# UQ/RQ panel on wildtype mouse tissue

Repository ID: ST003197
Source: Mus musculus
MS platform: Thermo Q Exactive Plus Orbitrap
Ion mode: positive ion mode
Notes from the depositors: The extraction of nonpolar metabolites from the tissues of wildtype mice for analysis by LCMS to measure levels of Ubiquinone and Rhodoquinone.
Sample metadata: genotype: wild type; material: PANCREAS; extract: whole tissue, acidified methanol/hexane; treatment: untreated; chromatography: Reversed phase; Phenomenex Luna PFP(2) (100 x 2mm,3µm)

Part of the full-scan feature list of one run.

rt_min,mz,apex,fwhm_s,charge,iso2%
10.01,919.528,1.9e4,3,-,-
10.01,830.561,3.6e4,4,-,-
10.01,849.540,1.9e4,2,-,-
10.02,901.563,1.7e4,1,-,-
10.02,815.543,4.0e4,8,-,-
10.02,872.531,3.8e4,3,-,-
10.02,866.454,3.4e4,3,-,-
10.02,920.456,2.5e4,2,-,-
10.02,852.470,3.0e4,3,1,-
10.02,829.560,2.7e4,3,-,-
10.02,971.475,2.1e4,2,-,-
10.02,870.459,1.8e4,2,-,-
10.02,851.557,1.6e4,2,-,-
10.02,831.566,1.5e4,4,-,-
10.03,857.515,3.7e4,3,-,-
10.03,912.595,2.6e4,5,-,-
10.03,970.466,2.2e4,1,-,-
10.03,935.575,1.5e4,2,-,-
10.03,842.447,1.5e4,3,-,-
10.03,852.454,3.6e4,3,-,-
10.03,850.569,3.5e4,2,-,-
10.03,856.497,2.6e4,1,-,-
10.03,929.505,3.9e4,3,1,-
10.03,880.482,3.6e4,2,-,-
10.03,873.537,2.4e4,2,-,-
10.03,934.586,2.1e4,3,-,-
10.03,862.557,3.9e4,5,-,-
10.03,874.556,3.4e4,1,-,-
10.03,945.549,2.0e4,1,1,-
10.04,942.522,3.5e4,1,-,-
10.04,884.535,3.5e4,8,-,-
10.04,900.577,3.4e4,5,1,-
10.04,878.598,4.3e4,2,-,-
10.04,835.647,3.6e4,2,-,-
10.04,619.308,2.1e4,1,-,-
10.04,968.555,1.9e4,3,-,-
10.04,844.459,1.7e4,1,-,-
10.05,944.577,4.7e4,3,-,-
10.05,878.582,4.6e4,47,-,-
10.05,960.528,1.9e4,2,-,-
10.05,854.576,1.6e4,2,-,-
10.05,880.607,2.0e4,1,-,-
10.06,942.497,2.8e4,2,-,-
10.06,956.502,1.8e4,1,-,-
10.06,850.483,3.4e4,2,1,-
10.06,897.487,3.1e4,4,1,-
10.06,849.562,3.0e4,2,-,-
10.06,693.526,2.1e4,7,-,-
10.06,924.512,1.5e4,3,-,-
10.06,874.483,3.0e4,5,-,-
10.06,897.478,2.8e4,2,1,-
10.06,835.496,2.0e4,1,-,-
10.06,800.456,1.8e4,2,-,-
10.06,856.577,1.6e4,2,-,-
10.06,844.475,1.6e4,1,-,-
10.06,880.621,2.5e4,1,-,-
10.06,928.582,2.3e4,5,-,-
10.07,923.504,2.4e4,4,-,-
10.08,854.412,2.3e4,1,-,-
10.08,824.454,1.9e4,2,-,-
10.08,799.552,1.7e4,2,-,-
10.08,844.453,2.5e4,3,-,-
10.08,865.433,1.8e4,1,-,-
10.08,857.528,1.8e4,2,-,-
10.08,846.624,1.7e4,2,-,-
10.09,829.508,2.7e4,4,-,-
10.09,883.518,2.5e4,2,-,-
10.09,844.614,1.8e4,3,-,-
10.09,844.470,2.4e4,2,-,-
10.09,880.442,1.5e4,3,-,-
10.10,864.427,3.0e4,4,-,-
10.10,846.468,2.2e4,11,-,-
10.10,692.521,4.6e4,50,-,-
10.11,865.451,1.6e4,2,-,-
10.11,862.562,1.9e4,1,-,-
10.11,755.570,1.7e4,17,-,-
10.12,942.484,2.7e4,5,-,-
10.12,849.473,1.8e4,5,-,-
10.13,862.549,2.5e4,7,-,-
10.13,864.448,2.3e4,4,-,-
10.13,890.464,2.2e4,13,-,-
10.13,880.592,2.0e4,4,-,-
10.13,848.453,3.4e4,4,-,-
10.13,779.467,1.5e4,4,-,-
10.14,844.466,1.7e4,3,-,-
10.14,839.553,3.2e4,29,-,-
10.14,607.510,2.1e4,6,-,-
10.14,966.469,2.2e4,15,-,-
10.14,850.488,1.8e4,3,-,-
10.14,856.423,1.6e4,3,-,-
10.14,737.547,1.6e4,7,-,-
10.15,879.571,1.6e4,6,-,-
10.15,928.581,1.6e4,1,-,-
10.15,850.470,2.4e4,2,-,-
10.15,939.470,2.1e4,16,-,-
10.15,872.473,1.6e4,2,-,-
10.15,880.612,2.8e4,2,-,-
10.15,900.541,1.7e4,4,-,-
10.16,797.593,3.5e4,16,-,-
10.16,851.485,1.6e4,3,-,-
10.16,990.476,1.8e4,4,-,-
10.16,883.530,3.2e4,10,-,-
10.16,815.542,3.0e4,6,-,-
10.16,841.442,1.8e4,4,-,-
10.17,964.468,1.5e4,5,-,-
10.17,824.599,1.7e4,1,-,-
10.17,874.472,2.3e4,1,-,-
10.17,802.463,3.4e4,2,-,-
10.18,942.482,2.4e4,7,-,-
10.18,992.487,2.1e4,17,-,-
10.18,803.482,2.0e4,2,-,-
10.18,830.424,1.8e4,5,-,-
10.18,944.488,1.5e4,3,-,-
10.19,824.606,1.6e4,3,-,-
10.19,817.674,4.4e4,1,-,-
10.19,850.470,2.1e4,1,-,-
10.19,908.525,1.9e4,6,-,-
10.19,822.591,1.6e4,4,-,-
10.19,803.463,2.3e4,1,-,-
10.19,800.658,1.8e4,10,-,-
10.19,990.468,1.5e4,5,-,-
10.19,833.594,4.0e4,1,-,-
10.20,880.594,2.7e4,6,-,-
10.20,802.470,3.1e4,1,-,-
10.20,874.488,2.3e4,5,-,-
10.20,865.597,1.8e4,2,-,-
10.20,828.492,3.1e4,2,-,-
10.20,848.452,2.9e4,3,-,-
10.20,994.494,1.6e4,10,-,-
10.20,844.607,1.6e4,5,-,-
10.20,815.701,4.7e4,64,-,-
10.21,778.570,2.8e4,20,-,-
10.21,864.445,1.6e4,4,-,-
10.21,940.485,1.6e4,8,-,-
10.21,740.743,2.8e4,28,-,-
10.21,884.529,2.2e4,2,-,-
10.21,820.450,1.5e4,9,-,-
10.22,844.619,2.0e4,1,-,-
10.22,988.463,1.5e4,2,-,-
10.22,849.460,1.8e4,2,-,-
10.22,864.580,1.6e4,1,-,-
10.22,798.581,2.0e4,4,-,-
10.22,803.470,1.7e4,2,-,-
10.23,828.506,2.3e4,2,-,-
10.23,940.473,1.5e4,1,-,-
10.23,630.542,3.0e4,16,-,-
10.23,848.449,2.5e4,5,-,-
10.23,815.556,2.5e4,2,-,-
10.23,630.552,1.9e4,2,-,-
10.23,856.433,1.5e4,4,-,-
10.23,698.509,2.9e4,12,-,-
10.23,875.490,1.6e4,7,-,-
10.24,802.459,3.0e4,5,-,-
10.24,778.463,2.4e4,7,-,-
10.24,849.473,1.6e4,5,-,-
10.24,843.669,1.6e4,9,-,-
10.24,844.462,2.3e4,7,-,-
10.24,721.560,1.7e4,35,-,-
10.25,815.539,2.7e4,2,-,-
10.25,758.219,1.6e4,2,-,-
10.25,913.451,1.6e4,5,-,-
10.25,883.524,2.6e4,10,-,-
10.25,852.548,1.8e4,8,1,-
10.25,865.585,1.5e4,1,-,-
10.25,907.514,2.7e4,3,1,-
10.26,740.797,3.2e4,29,-,-
10.26,824.609,1.7e4,3,-,-
10.26,884.535,2.0e4,2,-,-
10.27,844.606,1.9e4,5,-,-
10.27,864.582,1.8e4,3,-,-
10.27,881.494,2.5e4,6,-,-
10.27,850.491,1.7e4,2,-,-
10.27,931.513,1.5e4,1,-,-
10.28,928.586,1.6e4,3,-,-
10.28,803.480,1.6e4,1,-,-
10.28,691.512,3.9e4,35,-,-
10.28,740.249,3.0e4,35,-,-
10.28,824.469,2.3e4,8,-,-
10.28,882.503,1.7e4,1,-,-
10.29,815.544,2.6e4,2,-,-
10.29,891.642,2.7e4,4,-,-
10.29,766.828,1.8e4,4,-,-
10.30,994.495,1.8e4,7,-,-
10.30,731.587,2.5e4,30,-,-
10.30,630.542,2.6e4,3,-,-
10.31,862.544,1.8e4,2,-,-
10.31,842.662,2.6e4,60,-,-
10.31,817.651,3.9e4,2,-,-
10.31,850.485,2.6e4,2,-,-
10.32,824.468,2.1e4,1,-,-
10.32,822.450,2.0e4,17,-,-
10.32,844.611,1.9e4,2,-,-
10.32,864.579,1.6e4,1,-,-
10.32,822.592,1.6e4,6,-,-
10.33,698.511,2.5e4,7,1,-
10.33,778.463,1.8e4,2,-,-
10.33,990.468,1.7e4,6,-,-
10.33,824.606,1.6e4,5,-,-
10.33,740.302,2.2e4,31,-,-
10.33,828.515,2.8e4,6,-,-
